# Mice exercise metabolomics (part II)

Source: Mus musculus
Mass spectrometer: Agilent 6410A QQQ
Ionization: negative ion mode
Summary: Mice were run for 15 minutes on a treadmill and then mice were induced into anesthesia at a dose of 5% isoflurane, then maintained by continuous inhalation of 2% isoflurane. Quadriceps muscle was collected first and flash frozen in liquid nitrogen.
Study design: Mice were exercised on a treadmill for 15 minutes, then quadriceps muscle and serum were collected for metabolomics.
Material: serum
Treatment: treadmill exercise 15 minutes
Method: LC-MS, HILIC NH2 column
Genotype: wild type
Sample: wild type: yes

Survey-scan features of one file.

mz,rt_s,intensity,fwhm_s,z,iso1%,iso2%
193.054,258,1.8e3,48,-,-,-
881.344,258,9.9e2,38,-,-,-
399.114,259,1.4e3,43,-,-,-
746.513,259,1.1e3,60,-,-,-
195.140,260,1.9e3,17,-,-,-
417.073,260,9.5e2,50,-,-,-
124.008,260,9.1e2,28,-,-,-
225.186,263,2.1e3,22,-,-,-
790.540,265,2.7e3,85,1,63,-
1083.528,265,2.2e3,16,-,-,-
507.273,265,1.8e3,22,-,-,-
483.273,266,1.9e3,21,-,-,-
319.228,266,1.2e3,22,1,29,-
221.065,268,8.6e2,10,-,-,-
213.186,269,3.1e3,23,-,-,-
269.216,270,2.5e3,18,-,-,-
243.065,270,1.2e3,41,-,-,-
223.170,270,8.5e2,17,-,-,-
299.256,271,1.4e3,20,-,-,-
1150.059,272,1.7e3,35,-,-,-
1084.025,272,1.1e3,42,-,-,-
321.045,273,2.5e3,11,-,-,-
299.260,273,1.3e3,6,-,-,-
249.032,273,1.2e3,35,-,-,-
343.129,274,9.0e2,17,-,-,-
243.063,275,9.3e2,18,-,-,-
1151.061,277,8.5e2,29,-,-,-
327.229,278,8.5e2,15,-,-,-
879.345,279,1.3e3,53,-,-,-
692.315,280,2.4e3,46,-,-,-
691.320,280,1.9e3,43,-,-,-
1150.557,280,1.3e3,32,-,-,-
168.036,281,4.0e3,61,-,-,-
1083.524,281,3.1e3,44,1,76,56
295.226,281,9.0e2,14,-,-,-
763.510,281,8.5e2,43,-,-,-
132.068,282,1.6e3,50,-,-,-
428.176,282,1.2e3,32,-,-,-
821.384,282,1.0e3,45,-,-,-
559.248,283,3.4e3,41,1,21,-
284.116,283,2.2e3,65,-,-,-
1149.057,283,1.5e3,38,-,-,-
203.994,283,9.6e2,13,-,-,-
125.019,284,1.4e3,31,-,-,-
297.109,285,4.0e3,49,1,18,-
1085.024,285,9.6e2,39,2,183,-
167.042,285,9.3e2,16,-,-,-
241.093,285,8.4e2,13,-,-,-
97.029,286,1.6e3,60,-,-,-
561.246,286,1.6e3,42,-,-,-
228.080,286,1.2e3,40,-,-,-
343.130,286,9.3e2,10,-,-,-
244.138,287,9.3e2,20,-,-,-
213.016,288,2.0e3,11,-,-,-
262.133,288,9.1e2,8,-,-,-
881.341,288,9.0e2,19,-,-,-
1149.559,289,1.4e3,35,-,-,-
188.987,289,1.1e3,12,-,-,-
342.134,293,2.4e3,79,-,-,-
221.067,294,9.4e2,19,-,-,-
473.182,295,2.4e3,55,1,42,-
190.018,296,2.6e3,68,-,-,-
458.213,296,1.7e3,27,-,-,-
896.321,301,2.0e3,76,-,-,-
185.155,301,1.9e3,25,-,-,-
241.215,301,1.1e3,27,-,-,-
364.229,301,9.1e2,16,-,-,-
355.067,303,1.1e3,43,-,-,-
212.066,304,2.0e3,82,-,-,-
203.996,304,1.6e3,86,-,-,-
327.145,304,1.4e3,22,-,-,-
271.228,304,1.3e3,27,-,-,-
220.130,305,2.3e3,16,-,-,-
117.075,305,1.5e3,42,-,-,-
292.170,306,1.5e3,34,-,-,-
147.082,307,1.1e3,14,-,-,-
488.251,307,1.0e3,31,-,-,-
221.154,309,2.6e3,20,-,-,-
208.072,309,1.5e3,46,-,-,-
399.118,309,1.1e3,8,-,-,-
219.141,309,8.6e2,8,-,-,-
220.125,311,3.0e3,13,-,-,-
1179.737,311,2.8e3,55,-,-,-
92.929,311,2.3e3,26,-,-,-
236.106,311,1.9e3,20,-,-,-
94.926,311,1.6e3,30,-,-,-
334.148,311,9.4e2,5,-,-,-
387.165,312,2.9e3,28,-,-,-
153.024,312,1.1e3,14,-,-,-
349.125,312,8.4e2,30,-,-,-
404.106,312,8.1e2,8,-,-,-
193.054,313,2.1e3,24,-,-,-
230.987,313,1.2e3,24,-,-,-
180.061,313,8.6e2,20,-,-,-
190.019,314,2.7e3,15,-,-,-
172.959,314,1.3e3,22,-,-,-
146.001,314,1.2e3,68,-,-,-
284.266,314,9.5e2,11,-,-,-
381.099,314,8.9e2,6,-,-,-
330.978,314,8.2e2,15,-,-,-
239.078,315,3.4e3,39,-,-,-
204.086,315,1.8e3,15,-,-,-
248.039,315,9.7e2,9,-,-,-
271.088,315,9.1e2,21,-,-,-
198.073,316,2.0e3,25,-,-,-
138.020,316,1.7e3,13,-,-,-
554.212,316,1.3e3,33,-,-,-
341.106,316,1.3e3,12,-,-,-
195.811,316,1.2e3,13,-,-,-
136.893,316,1.1e3,25,-,-,-
147.046,317,2.7e3,20,-,-,-
161.046,318,2.0e3,42,-,-,-
473.187,318,1.2e3,18,-,-,-
334.152,318,1.0e3,10,-,-,-
263.057,318,8.8e2,12,-,-,-
164.188,318,8.5e2,20,-,-,-
152.044,319,2.6e3,21,-,-,-
134.895,319,2.3e3,25,-,-,-
1180.740,319,2.1e3,54,1,46,-
130.993,319,1.2e3,41,-,-,-
388.153,319,9.0e2,19,-,-,-
315.253,320,2.5e3,14,-,-,-
115.072,320,1.8e3,29,-,-,-
141.017,320,1.4e3,26,-,-,-
880.020,320,9.7e2,30,-,-,-
435.044,320,8.7e2,10,-,-,-
594.957,320,8.4e2,9,-,-,-
916.608,322,8.5e2,18,1,63,-
131.070,323,2.5e3,5,-,-,-
152.049,323,2.1e3,5,-,-,-
387.171,323,2.0e3,5,-,-,-
212.070,323,1.2e3,6,-,-,-
149.051,323,9.2e2,7,-,-,-
417.075,324,1.5e3,25,-,-,-
399.123,324,1.1e3,4,-,-,-
343.129,324,9.6e2,15,-,-,-
134.901,325,2.2e3,5,-,-,-
92.934,325,2.0e3,5,-,-,-
147.050,325,1.9e3,5,-,-,-
404.109,325,1.1e3,19,-,-,-
198.078,326,1.6e3,5,-,-,-
284.271,326,9.9e2,12,-,-,-
538.192,328,1.2e3,27,-,-,-
317.113,328,8.7e2,17,-,-,-
119.035,329,3.3e3,154,-,-,-
196.076,329,3.1e3,12,-,-,-
274.054,329,1.6e3,49,-,-,-
1040.038,329,1.5e3,88,-,-,-
343.126,329,1.0e3,16,-,-,-
150.044,329,8.2e2,22,-,-,-
217.030,330,2.0e3,13,-,-,-
152.044,330,1.8e3,15,-,-,-
864.578,330,1.2e3,15,-,-,-
329.150,330,9.1e2,13,-,-,-
437.044,330,8.8e2,27,-,-,-
316.117,331,3.2e3,23,-,-,-
248.045,331,1.6e3,29,-,-,-
256.237,331,1.5e3,52,-,-,-
89.044,331,1.4e3,16,-,-,-
199.171,331,1.1e3,42,-,-,-
316.259,331,1.1e3,21,-,-,-
342.130,331,9.8e2,25,-,-,-
329.094,331,9.7e2,20,-,-,-
394.978,331,8.8e2,27,-,-,-
888.575,332,3.0e3,21,1,58,-
213.965,332,3.0e3,12,-,-,-
115.076,332,1.9e3,75,-,-,-
906.529,333,2.2e3,17,-,-,-
221.069,333,1.4e3,16,-,-,-
381.095,333,1.1e3,24,-,-,-
136.892,333,9.9e2,24,-,-,-
241.218,333,9.7e2,18,-,-,-
149.046,333,9.5e2,14,-,-,-
908.541,334,2.7e3,18,-,-,-
198.074,334,1.1e3,11,-,-,-
351.231,335,2.8e3,18,-,-,-
161.046,335,1.9e3,27,-,-,-
345.090,335,1.4e3,37,-,-,-
130.994,336,1.5e3,30,-,-,-
907.534,336,1.2e3,19,-,-,-
217.119,336,1.0e3,23,-,-,-
265.149,336,8.9e2,12,-,-,-
435.048,337,1.6e3,29,-,-,-
154.948,337,1.1e3,52,-,-,-
866.586,337,9.6e2,33,-,-,-
195.814,338,1.6e3,12,-,-,-
230.988,338,1.5e3,59,-,-,-
208.937,338,1.1e3,18,-,-,-
858.620,338,9.5e2,17,-,-,-
435.043,339,1.3e3,22,-,-,-
353.227,339,1.3e3,15,-,-,-
874.643,339,8.5e2,32,-,-,-
318.098,339,8.4e2,17,-,-,-
380.977,339,8.3e2,15,-,-,-
862.560,340,3.1e3,24,1,56,-
870.622,340,2.1e3,29,-,-,-
171.009,342,1.3e3,31,-,-,-
910.543,342,1.1e3,9,-,-,-
190.021,342,1.1e3,7,-,-,-
313.237,342,9.1e2,18,-,-,-
325.025,342,9.0e2,21,-,-,-
840.563,343,1.8e3,10,-,-,-
199.007,343,1.8e3,15,-,-,-
988.583,343,1.7e3,40,1,55,-
177.040,343,9.3e2,14,-,-,-
180.991,344,1.2e3,62,-,-,-
871.627,344,1.2e3,25,-,-,-
177.044,344,8.9e2,16,-,-,-
845.610,345,1.9e3,25,-,-,-
280.985,345,1.2e3,88,-,-,-
341.110,345,9.8e2,23,-,-,-
858.606,345,9.2e2,9,1,61,-
329.231,345,8.7e2,19,-,-,-
868.602,345,8.4e2,27,-,-,-
864.574,346,1.9e3,28,1,47,-
987.581,347,2.5e3,42,-,-,-
339.036,347,1.2e3,29,1,30,-
844.606,348,3.1e3,30,-,-,-
860.545,348,2.9e3,22,1,49,-
208.072,348,1.6e3,19,-,-,-
989.593,348,9.0e2,21,-,-,-
173.113,349,1.5e3,12,-,-,-
821.541,349,9.0e2,15,1,73,-
180.035,350,2.3e3,25,-,-,-
221.073,350,1.1e3,7,-,-,-
305.068,350,8.7e2,20,-,-,-
225.083,350,8.5e2,19,-,-,-
173.117,351,1.6e3,22,-,-,-
819.539,352,1.8e3,24,-,-,-
185.028,352,8.7e2,6,-,-,-
854.498,353,3.1e3,28,-,-,-
227.202,353,1.3e3,34,-,-,-
843.593,354,1.1e3,33,-,-,-
859.532,354,9.9e2,31,-,-,-
177.043,354,9.1e2,13,-,-,-
818.535,355,3.6e3,26,-,-,-
193.055,355,2.5e3,53,-,-,-
908.464,355,1.8e3,22,1,60,-
896.505,355,8.7e2,27,-,-,-
747.497,356,2.3e3,27,-,-,-
855.501,357,1.8e3,26,-,-,-
221.079,357,1.4e3,15,-,-,-
857.515,358,2.7e3,30,1,85,-
842.590,359,2.1e3,34,-,-,-
129.053,359,8.4e2,20,-,-,-
895.496,360,1.6e3,31,-,-,-
748.502,360,1.2e3,19,-,-,-
241.219,360,8.7e2,14,-,-,-
235.182,361,1.3e3,34,-,-,-
872.488,362,1.2e3,36,-,-,-
121.031,362,1.0e3,56,-,-,-
124.993,363,2.6e3,13,-,-,-
997.014,363,1.6e3,218,-,-,-
914.470,363,1.1e3,35,-,-,-
227.204,363,1.0e3,10,-,-,-
916.474,363,8.4e2,33,-,-,-
894.492,365,2.9e3,31,-,-,-
128.035,366,1.7e3,21,-,-,-
910.468,366,1.1e3,28,1,46,-
816.572,367,2.8e3,19,-,-,-
852.484,367,1.5e3,18,1,59,-
171.013,367,1.2e3,12,-,-,-
227.200,369,1.1e3,11,-,-,-
152.040,370,8.2e2,9,-,-,-
817.577,371,1.4e3,21,-,-,-
870.495,371,1.1e3,15,-,-,-
177.041,371,8.8e2,20,-,-,-
802.558,371,8.2e2,17,1,46,-
271.087,372,9.9e2,51,-,-,-
772.548,373,2.0e3,17,1,50,38
207.012,373,1.7e3,8,-,-,-
329.220,373,9.9e2,10,-,-,-
645.304,374,1.3e3,18,1,41,-
719.468,374,8.2e2,16,-,-,-
828.484,375,2.5e3,8,1,60,-
864.462,375,2.4e3,16,1,57,62
643.290,376,2.4e3,16,1,36,-
828.481,377,2.5e3,16,-,-,-
330.977,377,9.8e2,18,-,-,-
144.110,377,9.8e2,17,-,-,-
233.943,377,8.5e2,15,-,-,-
131.057,378,2.3e3,47,-,-,-
197.811,378,1.3e3,12,-,-,-
847.511,379,1.4e3,18,-,-,-
159.102,379,1.4e3,9,-,-,-
894.507,379,1.4e3,18,1,58,-
130.994,380,1.8e3,60,-,-,-
885.542,380,9.6e2,10,-,-,-
701.511,380,9.6e2,14,1,38,-
783.503,381,1.9e3,15,-,-,-
126.906,381,1.9e3,10,-,-,-
621.301,381,1.9e3,18,1,38,-
129.091,381,1.5e3,10,-,-,-
846.506,382,2.7e3,16,-,-,-
284.269,382,1.1e3,36,-,-,-
804.485,382,1.1e3,13,1,62,-
323.198,382,1.0e3,16,-,-,-
868.488,382,9.7e2,18,-,-,-
287.223,383,2.0e3,16,-,-,-
188.017,383,1.2e3,18,-,-,-
330.981,383,9.5e2,81,-,-,-
341.033,383,8.3e2,17,-,-,-
157.087,384,1.4e3,12,-,-,-
180.991,384,1.2e3,31,-,-,-
190.015,384,1.0e3,16,-,-,-
367.218,384,8.3e2,5,-,-,-
844.487,385,1.4e3,17,1,58,-
177.045,385,1.2e3,18,-,-,-
330.082,385,9.6e2,33,-,-,-
494.970,385,8.5e2,92,-,-,-
784.512,386,3.5e3,15,-,-,-
774.533,386,2.9e3,12,1,54,19
227.203,386,1.2e3,18,-,-,-
806.989,386,9.3e2,79,-,-,-
1033.988,386,8.2e2,99,-,-,-
339.035,387,2.0e3,30,-,-,-
154.949,387,1.3e3,7,-,-,-
367.224,387,1.1e3,10,-,-,-
209.069,387,8.4e2,42,-,-,-
885.549,387,8.3e2,31,-,-,-
744.521,388,1.2e3,13,1,50,-
316.064,388,1.0e3,15,-,-,-
598.305,388,8.3e2,9,-,-,-
248.044,389,2.4e3,36,-,-,-
785.517,389,1.7e3,15,-,-,-
128.037,389,1.5e3,14,-,-,-
136.893,389,9.9e2,33,-,-,-
141.092,389,9.8e2,12,-,-,-
597.307,390,3.1e3,12,1,33,-
201.115,390,2.8e3,11,-,-,-
171.135,390,2.7e3,10,-,-,-
847.527,390,1.2e3,10,-,-,-
347.091,390,9.0e2,28,-,-,-
762.524,391,3.5e3,15,1,40,11
331.249,391,2.0e3,12,1,23,-
274.054,391,1.9e3,34,-,-,-
129.090,391,1.5e3,12,-,-,-
327.220,391,1.1e3,17,-,-,-
262.062,391,9.2e2,29,-,-,-
170.044,391,8.9e2,23,-,-,-
133.994,392,2.6e3,9,-,-,-
129.057,392,2.5e3,18,-,-,-
110.977,392,2.0e3,11,-,-,-
209.070,392,8.6e2,22,-,-,-
265.149,393,9.8e2,38,-,-,-
241.217,393,9.5e2,52,-,-,-
488.112,394,1.9e3,13,-,-,-
345.091,394,1.8e3,28,-,-,-
188.021,394,1.1e3,14,-,-,-
199.805,394,1.0e3,85,-,-,-
452.136,395,2.6e3,11,1,27,30
208.072,395,2.2e3,91,-,-,-
490.111,395,1.1e3,10,-,-,-
276.053,395,9.9e2,13,-,-,-
758.499,396,3.4e3,12,1,48,-
327.024,396,9.1e2,25,-,-,-
171.139,397,2.1e3,43,-,-,-
1195.731,397,1.6e3,12,1,75,27
199.171,397,1.1e3,52,-,-,-
802.560,398,1.5e3,16,-,-,-
417.074,399,1.5e3,79,-,-,-
235.182,399,1.1e3,53,-,-,-
331.100,399,8.5e2,14,-,-,-
571.290,400,2.4e3,12,1,39,-
325.028,400,1.7e3,23,-,-,-
840.537,400,1.1e3,12,-,-,-
542.140,400,1.0e3,18,-,-,-
274.178,400,1.0e3,29,-,-,-
263.057,401,1.7e3,44,-,-,-
663.320,401,1.3e3,13,-,-,-
210.933,401,1.2e3,25,-,-,-
232.925,401,1.1e3,18,-,-,-
734.497,402,2.2e3,11,1,39,-
208.936,403,2.8e3,26,-,-,-
230.988,403,1.2e3,24,-,-,-
137.028,403,1.0e3,12,-,-,-
383.121,403,9.4e2,14,-,-,-
327.031,403,8.4e2,15,-,-,-
248.047,404,2.0e3,9,-,-,-
227.202,404,1.3e3,17,-,-,-
270.208,405,1.8e3,9,-,-,-
194.908,406,1.4e3,32,-,-,-
283.265,408,3.6e3,195,-,-,-
211.066,408,8.6e2,21,-,-,-
208.029,409,1.5e3,10,-,-,-
230.990,409,1.2e3,8,-,-,-
372.114,411,9.6e2,7,-,-,-
185.117,412,9.9e2,9,-,-,-
982.995,413,2.6e3,44,-,-,-
187.102,414,1.1e3,13,-,-,-
159.104,415,3.0e3,10,-,-,-
330.072,415,1.8e3,8,-,-,-
146.968,415,1.3e3,7,-,-,-
210.012,415,1.2e3,13,-,-,-
176.046,416,2.4e3,144,-,-,-
566.158,416,1.5e3,10,-,-,-
274.059,416,1.5e3,10,-,-,-
119.948,416,1.1e3,12,-,-,-
115.042,416,8.6e2,9,-,-,-
205.110,417,1.2e3,9,-,-,-
